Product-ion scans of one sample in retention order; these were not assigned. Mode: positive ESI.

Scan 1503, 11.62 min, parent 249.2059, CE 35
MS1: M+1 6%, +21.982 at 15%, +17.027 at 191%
strong (>30%): 114.970 173.013
medium (5-30%): 101.090 117.085 174.019 175.050 231.136
weak (<5%): 133.063

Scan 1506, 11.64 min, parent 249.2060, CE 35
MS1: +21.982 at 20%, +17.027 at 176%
strong (>30%): 114.971 173.053
medium (5-30%): 101.121 175.023 231.088
weak (<5%): 174.090

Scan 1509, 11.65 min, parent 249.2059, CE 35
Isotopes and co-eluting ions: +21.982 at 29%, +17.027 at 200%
strong (>30%): 114.907 172.963
medium (5-30%): 101.085 116.978 174.990 231.059
weak (<5%): 174.050

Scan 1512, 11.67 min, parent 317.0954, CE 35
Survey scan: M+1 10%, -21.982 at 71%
strong (>30%): 170.015

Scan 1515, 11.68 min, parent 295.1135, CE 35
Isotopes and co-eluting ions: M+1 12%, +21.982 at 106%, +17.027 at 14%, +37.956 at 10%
strong (>30%): 249.054
medium (5-30%): 148.019 250.057

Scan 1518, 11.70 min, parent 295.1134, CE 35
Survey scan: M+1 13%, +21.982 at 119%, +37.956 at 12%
strong (>30%): 148.025 249.093
medium (5-30%): 250.082
weak (<5%): 130.086 173.065

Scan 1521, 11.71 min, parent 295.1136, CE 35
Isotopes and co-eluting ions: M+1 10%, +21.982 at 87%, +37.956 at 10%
strong (>30%): 148.049 249.034
medium (5-30%): 250.153
weak (<5%): 130.050 173.057

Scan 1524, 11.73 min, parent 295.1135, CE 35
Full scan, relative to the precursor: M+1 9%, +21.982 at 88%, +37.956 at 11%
strong (>30%): 148.070 249.056
medium (5-30%): 250.135
weak (<5%): 130.074

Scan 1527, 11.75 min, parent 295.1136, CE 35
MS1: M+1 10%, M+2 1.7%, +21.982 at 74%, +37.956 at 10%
strong (>30%): 148.003 249.072
medium (5-30%): 250.112
weak (<5%): 88.061 129.961 173.047

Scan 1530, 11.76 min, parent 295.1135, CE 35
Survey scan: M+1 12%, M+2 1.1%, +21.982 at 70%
strong (>30%): 148.088 249.093
medium (5-30%): 250.067
weak (<5%): 129.922

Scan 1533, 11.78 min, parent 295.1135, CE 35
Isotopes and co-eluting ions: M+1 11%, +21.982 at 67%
strong (>30%): 148.026 249.111
medium (5-30%): 130.053 250.186
weak (<5%): 88.097

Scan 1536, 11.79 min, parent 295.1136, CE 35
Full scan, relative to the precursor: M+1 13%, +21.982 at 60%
strong (>30%): 148.027 249.100
medium (5-30%): 250.158
weak (<5%): 130.024

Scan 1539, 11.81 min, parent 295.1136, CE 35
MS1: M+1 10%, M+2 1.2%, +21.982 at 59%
strong (>30%): 148.024 249.055
medium (5-30%): 250.121
weak (<5%): 129.903

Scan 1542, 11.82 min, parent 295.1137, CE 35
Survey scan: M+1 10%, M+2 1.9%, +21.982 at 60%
strong (>30%): 148.019 249.079
medium (5-30%): 250.090
weak (<5%): 129.982

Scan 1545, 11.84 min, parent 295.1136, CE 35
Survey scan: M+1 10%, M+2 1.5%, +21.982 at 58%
strong (>30%): 147.963 249.049
medium (5-30%): 250.132
weak (<5%): 130.054

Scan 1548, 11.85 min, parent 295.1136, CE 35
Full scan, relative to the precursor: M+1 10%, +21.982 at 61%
strong (>30%): 148.017 249.036
medium (5-30%): 250.162
weak (<5%): 130.019

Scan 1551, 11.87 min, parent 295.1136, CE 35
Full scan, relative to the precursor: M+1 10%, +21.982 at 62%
strong (>30%): 148.053 249.093
medium (5-30%): 250.098
weak (<5%): 129.978

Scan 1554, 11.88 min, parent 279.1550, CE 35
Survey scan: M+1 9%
strong (>30%): 132.042 147.972
medium (5-30%): 86.025
weak (<5%): 88.072 129.997

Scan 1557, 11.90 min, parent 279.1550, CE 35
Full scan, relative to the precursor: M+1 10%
strong (>30%): 132.033 147.967
medium (5-30%): 86.084
weak (<5%): 88.031 129.925

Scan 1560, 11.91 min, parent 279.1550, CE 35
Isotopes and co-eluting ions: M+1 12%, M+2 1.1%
strong (>30%): 132.086 147.993
medium (5-30%): 86.073 130.059

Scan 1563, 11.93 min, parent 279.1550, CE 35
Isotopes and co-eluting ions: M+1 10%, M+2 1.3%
strong (>30%): 132.062 147.974
medium (5-30%): 86.005
weak (<5%): 87.941 129.960

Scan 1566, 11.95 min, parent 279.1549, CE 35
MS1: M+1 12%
strong (>30%): 132.062 147.975
medium (5-30%): 86.115
weak (<5%): 88.002 130.043

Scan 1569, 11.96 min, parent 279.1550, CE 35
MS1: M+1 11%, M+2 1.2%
strong (>30%): 132.101 148.014
medium (5-30%): 86.029
weak (<5%): 88.014 130.028

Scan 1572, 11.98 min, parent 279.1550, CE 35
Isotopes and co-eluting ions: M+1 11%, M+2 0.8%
strong (>30%): 132.018 147.989
medium (5-30%): 86.115
weak (<5%): 129.987

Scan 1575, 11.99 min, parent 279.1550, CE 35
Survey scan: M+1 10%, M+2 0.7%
strong (>30%): 132.047 147.998
medium (5-30%): 86.074
weak (<5%): 88.045 130.027

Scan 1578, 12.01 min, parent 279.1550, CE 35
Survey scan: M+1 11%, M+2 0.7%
strong (>30%): 132.076 148.040
medium (5-30%): 86.048
weak (<5%): 88.072 130.021

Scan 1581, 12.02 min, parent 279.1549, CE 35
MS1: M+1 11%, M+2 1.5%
strong (>30%): 132.055 147.979
medium (5-30%): 130.004
weak (<5%): 88.024 133.102

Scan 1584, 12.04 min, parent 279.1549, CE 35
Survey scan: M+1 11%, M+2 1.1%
strong (>30%): 132.079 148.039
medium (5-30%): 86.035
weak (<5%): 129.925 133.147

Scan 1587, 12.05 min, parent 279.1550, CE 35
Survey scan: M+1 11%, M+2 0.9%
strong (>30%): 132.033 147.981
medium (5-30%): 129.987
weak (<5%): 88.029

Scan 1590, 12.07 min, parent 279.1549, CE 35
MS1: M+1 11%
strong (>30%): 132.046 148.090
weak (<5%): 88.055 130.047

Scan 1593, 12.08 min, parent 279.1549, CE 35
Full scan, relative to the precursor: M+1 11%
strong (>30%): 132.155 148.043
medium (5-30%): 86.049
weak (<5%): 87.983 130.044

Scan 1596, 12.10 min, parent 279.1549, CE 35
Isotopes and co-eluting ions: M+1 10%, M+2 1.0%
strong (>30%): 132.057 148.026
medium (5-30%): 86.005
weak (<5%): 129.998

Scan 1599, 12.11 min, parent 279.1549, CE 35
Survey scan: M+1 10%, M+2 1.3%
strong (>30%): 132.011 148.040
medium (5-30%): 86.076
weak (<5%): 129.952

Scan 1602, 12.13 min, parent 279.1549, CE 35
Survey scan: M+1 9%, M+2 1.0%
strong (>30%): 132.049 148.055
medium (5-30%): 86.107 130.041
weak (<5%): 88.100

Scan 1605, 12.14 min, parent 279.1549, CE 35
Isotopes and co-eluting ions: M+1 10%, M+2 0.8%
strong (>30%): 132.150 148.008
medium (5-30%): 86.036
weak (<5%): 88.086 129.967

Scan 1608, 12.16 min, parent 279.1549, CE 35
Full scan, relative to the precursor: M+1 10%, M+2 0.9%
strong (>30%): 132.051 148.002
weak (<5%): 87.976 130.059

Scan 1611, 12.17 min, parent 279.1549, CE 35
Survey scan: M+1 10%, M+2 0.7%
strong (>30%): 132.029 148.036
medium (5-30%): 86.039
weak (<5%): 88.056 129.976 133.013

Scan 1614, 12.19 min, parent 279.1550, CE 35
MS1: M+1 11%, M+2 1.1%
strong (>30%): 132.044 147.958
medium (5-30%): 86.077 129.974
weak (<5%): 88.069

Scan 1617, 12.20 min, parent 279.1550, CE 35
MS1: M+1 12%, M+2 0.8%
strong (>30%): 132.057 147.975
medium (5-30%): 86.038
weak (<5%): 88.063 130.019 133.134

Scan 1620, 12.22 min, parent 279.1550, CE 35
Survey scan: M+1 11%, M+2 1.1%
strong (>30%): 148.004
medium (5-30%): 86.061
weak (<5%): 88.090 130.078

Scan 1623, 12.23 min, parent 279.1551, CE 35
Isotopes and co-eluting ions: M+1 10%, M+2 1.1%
strong (>30%): 132.054 148.034
medium (5-30%): 86.045
weak (<5%): 88.069 130.075

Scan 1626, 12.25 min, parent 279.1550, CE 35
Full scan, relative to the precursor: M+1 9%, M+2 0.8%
strong (>30%): 132.009 147.997
medium (5-30%): 86.097
weak (<5%): 88.067 129.962

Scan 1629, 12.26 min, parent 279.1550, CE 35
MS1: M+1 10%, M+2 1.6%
strong (>30%): 132.020 148.043
medium (5-30%): 86.102
weak (<5%): 88.072 130.026

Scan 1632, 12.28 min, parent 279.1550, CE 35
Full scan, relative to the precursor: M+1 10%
strong (>30%): 132.029 148.018
medium (5-30%): 86.047
weak (<5%): 88.024 130.018

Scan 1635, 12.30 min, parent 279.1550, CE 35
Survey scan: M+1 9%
strong (>30%): 132.059 148.002
medium (5-30%): 86.122 129.971
weak (<5%): 88.097

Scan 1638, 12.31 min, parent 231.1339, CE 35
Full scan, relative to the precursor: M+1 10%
strong (>30%): 185.032 203.003
medium (5-30%): 156.113 186.102 204.135
weak (<5%): 102.064 128.110 157.038

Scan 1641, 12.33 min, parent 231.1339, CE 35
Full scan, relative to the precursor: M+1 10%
strong (>30%): 185.127 203.065
medium (5-30%): 156.088 186.102 204.203
weak (<5%): 128.139

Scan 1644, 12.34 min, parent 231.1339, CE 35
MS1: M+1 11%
strong (>30%): 185.091 203.085
medium (5-30%): 156.188 186.095 204.167
weak (<5%): 102.026 128.131

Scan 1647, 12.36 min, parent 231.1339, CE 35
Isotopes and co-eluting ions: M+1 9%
strong (>30%): 185.112 203.056
medium (5-30%): 156.090 186.226 204.012
weak (<5%): 101.987 221.858

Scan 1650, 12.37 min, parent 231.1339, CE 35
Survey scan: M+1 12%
strong (>30%): 185.083 203.044
medium (5-30%): 156.055 186.109 204.002
weak (<5%): 128.088

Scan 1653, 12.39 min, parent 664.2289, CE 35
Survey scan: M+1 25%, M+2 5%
strong (>30%): 306.913 364.804
medium (5-30%): 211.107 229.145 255.025 264.935 286.928 322.950 402.733 421.120 438.336 438.964 454.700 496.682 593.009 628.650
weak (<5%): 246.816 269.085 270.868 322.347 347.092 418.840 446.671 478.537 495.786 536.280 611.045 627.743

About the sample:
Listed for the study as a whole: Lotus japonicus, blank sample
MS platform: LTQ-FT (Thermo Fisher Scientific)
This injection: ecotype: MG-20; tissue: flower; organism: Lotus japonicus
Study: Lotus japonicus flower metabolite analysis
